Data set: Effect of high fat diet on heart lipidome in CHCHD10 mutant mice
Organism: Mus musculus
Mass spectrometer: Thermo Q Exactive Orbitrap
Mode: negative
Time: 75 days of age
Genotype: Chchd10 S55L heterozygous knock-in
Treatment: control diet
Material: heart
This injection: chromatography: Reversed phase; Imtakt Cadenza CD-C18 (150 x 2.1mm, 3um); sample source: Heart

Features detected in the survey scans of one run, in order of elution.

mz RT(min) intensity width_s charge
768.5396 15.82 6.2e4 8 -
944.5630 15.84 6.1e5 12 1
1012.5488 15.84 1.8e5 10 1
788.5473 15.86 5.1e5 12 1
804.4804 15.86 1.3e5 9 1
960.5374 15.86 6.2e4 8 -
924.5622 15.86 6.0e4 10 -
929.5476 15.86 5.3e4 9 -
767.5423 15.88 7.3e4 7 -
1006.5343 15.88 7.0e4 12 -
810.5662 15.88 6.9e4 10 -
1273.7381 15.90 1.3e5 7 1
749.5241 15.90 8.9e4 5 -
1569.0689 15.90 8.5e4 21 -
1594.0902 15.90 6.9e4 7 -
1579.0928 15.90 6.6e4 7 1
904.5416 15.90 6.5e4 7 -
1543.0574 15.90 5.6e4 10 -
976.5047 15.90 5.3e4 7 -
986.5352 15.92 4.8e5 19 1
810.5289 15.92 2.7e5 14 1
908.5192 15.92 1.6e5 20 -
982.5268 15.92 1.2e5 13 -
1559.0999 15.92 1.2e5 12 1
1002.5064 15.92 9.6e4 16 1
1039.5062 15.92 6.2e4 5 -
936.5388 15.94 2.3e5 19 1
796.5137 15.94 1.6e5 10 -
964.5405 15.94 1.2e5 12 1
790.5372 15.96 6.3e5 12 -
934.5226 15.96 3.3e5 16 -
916.5710 15.96 3.1e5 13 1
1055.5360 15.96 1.3e5 17 1
221.1542 15.96 9.4e4 45 -
1054.5233 15.96 9.2e4 17 -
695.9952 15.96 8.7e4 42 -
720.4974 15.96 8.5e4 12 -
849.9210 15.96 7.5e4 6 -
1367.9784 15.96 7.0e4 12 -
992.6424 15.96 6.7e4 10 -
980.5171 15.97 3.6e5 16 1
212.6426 15.97 2.5e5 13 -
902.5307 15.97 2.5e5 17 1
733.5038 15.97 2.1e5 15 1
747.5663 15.97 1.4e5 12 1
998.4919 15.97 1.2e5 17 1
212.5195 15.97 5.4e4 9 -
1549.1166 15.99 1.4e5 8 -
766.5392 15.99 1.2e5 15 -
212.8936 15.99 9.5e4 14 -
1002.5491 15.99 8.9e4 17 -
1546.1051 16.01 6.0e5 12 1
791.5409 16.01 3.1e5 10 1
1266.9829 16.01 1.5e5 43 -
991.6394 16.01 1.1e5 13 -
851.2172 16.01 9.2e4 9 -
856.5881 16.01 7.9e4 9 -
850.4510 16.03 1.6e5 13 -
834.5661 16.03 1.2e5 9 1
1048.5052 16.03 1.1e5 20 1
850.6934 16.03 9.4e4 9 -
212.7679 16.03 7.2e4 9 -
808.5355 16.05 6.0e5 13 1
1433.0591 16.05 1.6e5 9 1
1568.0677 16.05 1.1e5 9 -
760.4925 16.05 1.0e5 15 -
935.5349 16.07 3.5e5 20 -
1037.4952 16.07 1.4e5 8 1
1572.1168 16.07 9.3e4 5 1
1482.0938 16.07 9.2e4 7 1
798.5379 16.07 8.4e4 15 -
249.9779 16.09 6.4e5 5 -
814.5610 16.09 5.5e5 16 -
894.5466 16.09 5.5e5 13 1
235.9259 16.09 4.0e5 5 -
1544.0678 16.09 3.0e5 9 1
873.5492 16.09 1.5e5 15 1
1502.0392 16.09 9.0e4 9 -
340.2027 16.09 7.5e4 6 -
799.5496 16.11 6.4e5 13 -
825.5242 16.11 2.0e5 13 -
839.4631 16.11 9.8e4 10 -
831.4989 16.11 8.5e4 12 -
645.4501 16.11 6.5e4 14 1
1012.5502 16.13 1.2e5 12 -
868.4639 16.13 1.2e5 10 -
1570.0795 16.13 1.1e5 10 1
1480.0527 16.13 7.4e4 8 -
951.2349 16.13 6.7e4 6 -
602.8909 16.13 5.2e4 7 -
893.5665 16.15 3.8e5 15 -
379.2680 16.15 9.3e4 17 -
294.1788 16.15 7.7e4 48 -
960.5371 16.15 7.6e4 8 -
945.5661 16.17 3.8e5 14 1
695.4629 16.17 2.3e5 10 1
927.5213 16.17 1.7e5 12 -
994.5258 16.17 1.5e5 10 -
813.5263 16.17 1.5e5 19 -
1045.5242 16.17 1.3e5 8 1
1006.5308 16.17 9.8e4 6 -
822.4710 16.17 9.4e4 10 -
961.5500 16.17 9.4e4 12 1
970.5248 16.17 7.8e4 12 1
942.4705 16.17 6.7e4 8 -
1478.0227 16.17 6.3e4 9 1
936.4529 16.17 5.7e4 9 -
977.5378 16.19 5.1e5 13 1
874.4834 16.19 2.3e5 12 1
801.5045 16.19 1.4e5 9 1
797.5343 16.19 1.4e5 15 -
836.4836 16.19 8.3e4 9 -
1577.0747 16.19 8.0e4 12 1
953.5373 16.21 3.9e5 9 1
823.4867 16.21 2.7e5 10 1
694.4818 16.21 2.5e5 12 -
796.4670 16.21 1.1e5 8 -
845.5546 16.21 9.8e4 10 -
1013.5539 16.21 6.4e4 10 -
309.1707 16.21 6.4e4 9 -
1021.5231 16.21 6.2e4 12 1
900.4718 16.21 5.6e4 9 -
828.4725 16.21 5.6e4 8 -
277.1440 16.21 5.2e4 6 -
838.5007 16.23 6.0e5 10 1
1207.7582 16.23 1.8e5 12 1
906.4880 16.23 1.3e5 9 1
780.4800 16.23 9.4e4 9 1
724.4930 16.23 8.8e4 12 1
802.5565 16.23 7.8e4 10 -
837.5841 16.23 7.0e4 8 -
326.1874 16.23 6.6e4 17 -
1510.0279 16.23 6.1e4 7 1
891.4713 16.23 5.6e4 9 -
265.1474 16.23 5.4e4 14 -
855.4916 16.24 2.1e5 9 -
822.5663 16.26 8.6e4 8 -
547.5070 16.26 6.7e4 7 -
839.5437 16.28 1.9e5 10 -
1473.0797 16.28 1.7e5 7 1
836.5815 16.28 1.3e5 8 -
886.5073 16.28 8.2e4 8 -
785.5173 16.28 7.2e4 9 -
968.5138 16.28 6.3e4 6 -
564.4970 16.28 5.7e4 8 -
690.5072 16.28 5.3e4 13 -
818.5170 16.30 3.1e5 10 1
906.6156 16.30 2.0e5 13 1
767.5184 16.30 2.0e5 12 1
805.5247 16.30 1.9e5 9 1
1441.0759 16.30 1.5e5 8 -
951.5262 16.30 1.1e5 8 1
721.4804 16.30 9.0e4 13 1
1588.1131 16.30 8.8e4 7 1
236.1049 16.30 8.4e4 30 -
312.1716 16.30 7.4e4 25 -
525.4634 16.30 6.7e4 9 -
675.5207 16.32 2.3e5 12 -
900.5303 16.32 1.2e5 9 1
1453.0923 16.32 1.1e5 6 1
629.5146 16.32 1.0e5 6 -
1553.1259 16.32 9.8e4 8 1
899.5139 16.32 8.0e4 9 -
849.5354 16.32 6.9e4 5 -
883.5376 16.34 5.8e5 19 1
832.5438 16.34 4.3e5 10 1
1518.1219 16.34 2.1e5 8 1
945.5108 16.34 1.4e5 8 -
1586.1093 16.34 9.3e4 6 -
888.6441 16.34 8.1e4 5 -
896.4984 16.34 7.3e4 9 1
1536.1086 16.34 6.8e4 6 -
1166.9907 16.34 6.2e4 13 -
877.5242 16.36 3.0e5 10 1
831.5282 16.36 2.1e5 9 -
720.4972 16.36 1.7e5 10 -
1467.1210 16.36 1.6e5 6 1
1442.0801 16.36 1.4e5 8 -
1440.1053 16.36 7.4e4 5 -
650.9495 16.38 8.8e4 19 -
1541.0722 16.38 7.6e4 7 -
866.5555 16.40 6.0e5 8 -
809.5185 16.40 3.6e5 9 -
1559.0787 16.40 3.1e5 8 1
895.4961 16.40 1.4e5 9 -
941.4867 16.40 9.5e4 9 -
810.5279 16.42 5.6e5 13 1
902.5916 16.42 4.4e5 15 1
919.5062 16.42 4.2e5 8 1
979.4525 16.42 2.9e5 15 1
747.4960 16.42 2.7e5 14 -
892.4877 16.42 2.6e5 9 1
932.5033 16.42 1.5e5 5 -
689.5493 16.42 1.4e5 12 -
690.0042 16.42 1.3e5 8 -
840.5740 16.42 1.1e5 8 -
986.4678 16.42 1.1e5 7 -
1576.0591 16.42 8.9e4 8 -
924.4981 16.44 4.0e5 10 1
902.5186 16.44 2.8e5 9 1
694.9937 16.44 1.8e5 113 -
936.4546 16.44 1.3e5 9 -
634.8807 16.44 1.2e5 15 -
976.4618 16.44 1.2e5 8 -
1065.9943 16.44 8.4e4 12 -
208.7600 16.44 7.2e4 8 -
918.4802 16.46 3.4e5 10 -
844.5297 16.46 3.4e5 9 1
872.4855 16.46 3.4e5 9 1
208.6347 16.46 2.6e5 9 -
897.5521 16.46 2.1e5 7 -
814.5372 16.46 1.1e5 6 -
297.1525 16.46 1.0e5 29 -
1485.2048 16.46 1.0e5 6 1
473.2819 16.46 9.0e4 27 -
1572.1671 16.48 3.5e5 8 1
799.6278 16.48 2.1e5 9 -
744.4975 16.50 6.1e5 10 -
1566.0709 16.50 3.7e5 7 1
850.6223 16.50 3.2e5 10 1
1529.1262 16.50 2.9e5 8 1
772.6082 16.50 2.1e5 8 -
875.5570 16.50 1.9e5 13 -
208.8856 16.50 1.3e5 10 -
835.1675 16.50 9.3e4 9 -
781.6307 16.51 5.1e5 10 -
892.5707 16.51 4.5e5 10 1
793.5335 16.51 2.7e5 8 1
962.5328 16.51 1.5e5 8 -
910.5194 16.51 1.4e5 5 -
810.5666 16.51 1.1e5 12 -
207.6350 16.51 1.1e5 5 -
879.5317 16.51 1.0e5 9 -
1564.1963 16.53 3.3e5 6 1
880.5979 16.53 2.7e5 24 -
956.5193 16.53 2.3e5 6 -
716.5227 16.53 1.6e5 6 -
1558.1034 16.55 6.5e5 6 1
722.6129 16.55 3.7e5 9 1
206.6428 16.55 3.4e5 8 -
671.4652 16.55 3.0e5 9 -
759.5186 16.55 2.3e5 6 -
723.4958 16.55 2.3e5 6 -
206.8937 16.55 1.7e5 8 -
792.5205 16.59 3.2e5 11 -
213.8258 16.59 2.6e5 5 -
215.0096 16.61 3.8e5 75 -
969.5107 16.63 3.7e5 7 -
884.8421 16.63 2.7e5 7 -
864.5622 16.63 2.7e5 9 -
885.4076 16.65 4.5e5 6 -
885.6906 16.65 4.0e5 11 -
792.5571 16.67 3.7e5 10 -
821.5370 16.67 1.2e5 13 -
920.5648 16.69 5.0e5 16 1
221.6408 16.69 4.3e5 14 -
1026.4756 16.69 3.1e5 8 -
221.2670 16.69 1.8e5 9 -
221.5154 16.69 1.4e5 14 -
1544.0675 16.71 5.3e5 13 1
1015.5089 16.71 3.2e5 11 -
762.4500 16.72 6.3e5 9 -
231.9311 16.72 5.1e5 13 -
732.4966 16.72 4.4e5 10 -
691.0018 16.74 3.8e5 10 -
1193.7525 16.74 3.5e5 8 -
692.0008 16.74 3.2e5 8 -
205.1476 16.76 2.0e5 7 -
892.4651 16.78 2.5e5 6 -
236.1051 16.78 7.3e4 7 -
842.5506 16.80 4.8e5 14 -
825.5048 16.80 2.7e5 6 -
293.1756 16.82 3.7e5 26 -
693.9967 16.82 3.2e5 16 -
339.1993 16.82 2.7e5 8 -
586.3317 16.82 2.2e5 8 -
208.7341 16.82 8.9e4 7 -
758.5124 16.84 3.4e5 14 -
726.5091 16.84 2.4e5 8 -
585.3284 16.86 3.3e5 10 -
900.5761 16.88 4.0e5 13 -
877.5794 16.88 2.6e5 15 -
868.5717 16.90 4.1e5 10 1
772.5290 16.90 3.9e5 7 -
854.5296 16.90 2.3e5 13 -
786.5655 16.90 1.0e5 7 -
1592.1256 16.92 5.6e5 11 -
901.5794 16.92 4.2e5 7 -
932.5197 16.93 4.1e5 6 1
804.1643 16.93 1.3e5 10 -
200.8932 16.95 3.0e5 11 -
801.9769 16.97 3.4e5 7 -
200.7680 16.97 1.7e5 10 -
860.5450 16.99 1.3e5 18 -
929.5372 17.01 4.6e5 16 -
807.5750 17.01 1.5e5 9 -
1595.1086 17.03 5.6e5 10 -
203.8554 17.03 1.9e5 9 -
215.3899 17.03 7.9e4 11 -
878.5544 17.05 6.1e5 10 1
839.5553 17.05 3.1e5 14 -
1266.9803 17.05 2.2e5 10 -
1577.1095 17.05 1.6e5 13 -
203.9832 17.05 6.2e4 9 -
747.5731 17.07 4.8e5 16 -
1496.0428 17.07 4.2e5 9 1
207.1463 17.07 3.7e5 11 -
829.2099 17.07 2.5e5 8 -
912.5365 17.09 2.5e5 11 -
827.9609 17.09 1.6e5 13 -
207.2717 17.09 5.3e4 7 -
815.5052 17.11 6.4e5 15 1
1366.9758 17.11 2.1e5 18 -
1596.1104 17.11 2.1e5 13 -
207.3973 17.11 1.4e5 13 -
930.5393 17.13 2.3e5 16 -
822.5646 17.13 1.9e5 6 -
958.5324 17.14 2.0e5 9 1
913.5464 17.14 1.7e5 6 -
964.5501 17.14 1.5e5 7 -
890.5929 17.14 1.1e5 9 -
1015.5105 17.14 1.0e5 7 -
1452.8553 17.14 5.7e4 7 -
892.5700 17.16 2.7e5 8 1
858.5222 17.16 2.0e5 8 -
938.5343 17.16 1.0e5 5 -
856.5116 17.18 2.9e5 13 1
954.5413 17.18 1.5e5 8 -
233.1544 17.18 1.3e5 9 -
904.5701 17.20 4.1e5 13 1
1525.0937 17.20 1.9e5 15 -
1487.0310 17.22 2.3e5 9 1
1444.0926 17.22 1.5e5 3 -
689.5594 17.22 1.5e5 7 1
868.5690 17.22 1.2e5 8 -
752.5238 17.22 1.1e5 9 -
756.4786 17.22 1.0e5 7 -
974.5125 17.22 1.0e5 6 -
906.6147 17.22 8.5e4 10 -
874.4828 17.24 1.9e5 5 -
249.9777 17.24 1.8e5 9 -
822.4723 17.24 1.8e5 9 -
886.4391 17.24 1.6e5 6 -
235.9258 17.24 1.5e5 7 -
946.5791 17.24 1.3e5 11 -
899.5647 17.26 6.0e5 11 1
801.5033 17.26 5.1e5 8 -
840.5763 17.26 4.7e5 10 1
868.4656 17.26 2.6e5 10 1
823.4854 17.26 2.5e5 7 1
1428.0071 17.26 1.7e5 5 -
1556.0948 17.26 1.7e5 9 1
925.4411 17.26 1.3e5 6 -
1566.9635 17.26 1.1e5 17 -
1547.0884 17.28 6.6e5 10 -
1526.0373 17.28 3.7e5 8 1
904.6083 17.28 3.6e5 13 1
937.5819 17.28 3.3e5 9 1
708.4977 17.28 2.7e5 11 1
1500.0031 17.28 2.2e5 8 1
918.5863 17.28 2.0e5 10 -
925.5921 17.28 1.8e5 9 -
1513.0463 17.28 1.7e5 7 1
1544.0854 17.28 1.4e5 8 -
739.0338 17.28 1.3e5 10 -
695.9948 17.28 1.1e5 10 -
843.5505 17.30 1.9e5 11 -
1454.0209 17.30 1.4e5 6 -
1591.0730 17.30 1.0e5 10 -
696.4975 17.32 4.1e5 8 1
895.4844 17.32 1.2e5 13 -
850.5556 17.34 6.8e5 23 1
1572.1012 17.34 6.2e5 13 1
744.5639 17.34 5.8e5 13 1
1265.9825 17.34 5.1e5 646 -
920.5629 17.34 4.5e5 15 1
869.5669 17.34 3.5e5 13 -
761.5512 17.34 2.2e5 5 -
849.4979 17.34 2.0e5 6 -
848.4845 17.34 1.7e5 7 -
578.5126 17.36 1.8e5 8 -
900.4976 17.36 1.4e5 10 -
561.5228 17.37 3.9e5 10 1
842.5478 17.37 3.2e5 9 -
1552.0523 17.37 3.0e5 10 1
894.4812 17.37 2.1e5 14 -
1517.1285 17.39 3.8e5 8 -
1491.1126 17.39 1.5e5 7 1
979.5525 17.39 1.5e5 8 -
205.6537 17.39 7.6e4 9 -
814.5933 17.39 5.9e4 8 -
876.5762 17.41 4.1e5 17 1
764.5817 17.41 3.1e5 8 2
865.5905 17.41 2.5e5 10 -
1571.1047 17.41 2.2e5 7 -
1581.1804 17.41 1.9e5 9 1
1250.7798 17.41 1.4e5 6 -
1586.1332 17.41 1.4e5 8 -
768.5545 17.43 6.1e5 10 1
857.6010 17.43 3.9e5 21 -
